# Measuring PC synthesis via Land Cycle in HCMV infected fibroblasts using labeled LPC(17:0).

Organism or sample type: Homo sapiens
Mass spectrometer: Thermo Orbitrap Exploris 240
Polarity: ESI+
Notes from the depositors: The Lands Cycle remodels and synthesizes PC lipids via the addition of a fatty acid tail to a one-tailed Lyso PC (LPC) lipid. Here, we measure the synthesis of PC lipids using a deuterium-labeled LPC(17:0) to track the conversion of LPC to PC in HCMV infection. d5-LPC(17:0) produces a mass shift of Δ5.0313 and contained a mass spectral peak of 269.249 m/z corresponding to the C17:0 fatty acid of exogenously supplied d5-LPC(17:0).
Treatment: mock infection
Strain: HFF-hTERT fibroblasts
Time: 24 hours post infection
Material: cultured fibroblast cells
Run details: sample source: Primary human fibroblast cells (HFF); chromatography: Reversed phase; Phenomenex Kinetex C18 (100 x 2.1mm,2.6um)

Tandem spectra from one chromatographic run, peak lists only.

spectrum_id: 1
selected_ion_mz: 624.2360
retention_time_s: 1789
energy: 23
masses: [123.0804,154.0380,202.0894,228.9702,261.9468]
heights: [475,497,1000,671,497]

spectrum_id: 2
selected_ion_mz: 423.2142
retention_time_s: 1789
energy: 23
masses: [67.9699,88.0177,117.1229,202.0892,322.8390,352.3855,390.4814,423.2138]
heights: [58,62,60,101,66,54,55,1000]

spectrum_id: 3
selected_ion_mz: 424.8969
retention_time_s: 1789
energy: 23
masses: [82.9816,184.9379,228.9708]
heights: [286,261,1000]

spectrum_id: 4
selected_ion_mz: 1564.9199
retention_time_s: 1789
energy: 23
masses: [228.9637,230.5671,240.3876,258.8564,340.2758,354.8846,384.2095,701.9204,724.8506,774.9006]
heights: [882,877,935,819,733,1000,759,882,897,836]

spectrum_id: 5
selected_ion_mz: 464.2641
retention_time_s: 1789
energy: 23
masses: [64.2584,64.3671,68.7933,88.9781,101.2736,102.8285,107.9785,110.5842,116.3114,237.6502]
heights: [786,795,940,1000,795,938,912,792,789,924]

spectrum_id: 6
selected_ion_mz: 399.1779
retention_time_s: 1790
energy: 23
masses: [63.0513,80.0562,137.1072,152.8308,228.9693,253.0046,269.0748,323.1000,399.1777]
heights: [21,24,21,22,31,19,22,22,1000]

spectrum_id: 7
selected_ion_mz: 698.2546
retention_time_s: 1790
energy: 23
masses: [74.8949,167.1360,195.9912,202.0895,221.0847,234.2540,239.0946,270.8690,321.8492,554.1799]
heights: [473,534,481,1000,694,512,575,548,542,637]

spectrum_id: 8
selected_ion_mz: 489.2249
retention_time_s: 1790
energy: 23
masses: [144.8790,170.8642,308.7044,315.6851,489.2251]
heights: [58,62,56,47,1000]

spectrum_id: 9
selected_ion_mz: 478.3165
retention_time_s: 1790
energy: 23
masses: [279.1158,292.2170,301.9606,304.7387,341.4098]
heights: [970,965,958,894,1000]

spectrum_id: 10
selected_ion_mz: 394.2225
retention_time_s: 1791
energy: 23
masses: [88.9783,138.9618,228.9704]
heights: [1000,953,815]

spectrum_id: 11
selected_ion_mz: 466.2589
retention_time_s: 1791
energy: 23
masses: [91.0437,182.8388,228.9581,228.9707,230.0859,359.7061]
heights: [477,438,504,1000,493,460]

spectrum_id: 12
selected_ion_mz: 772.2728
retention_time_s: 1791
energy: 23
masses: [146.0650,156.0539,202.0892,239.0955,378.9260,427.3903,631.6281]
heights: [604,440,1000,443,415,415,455]
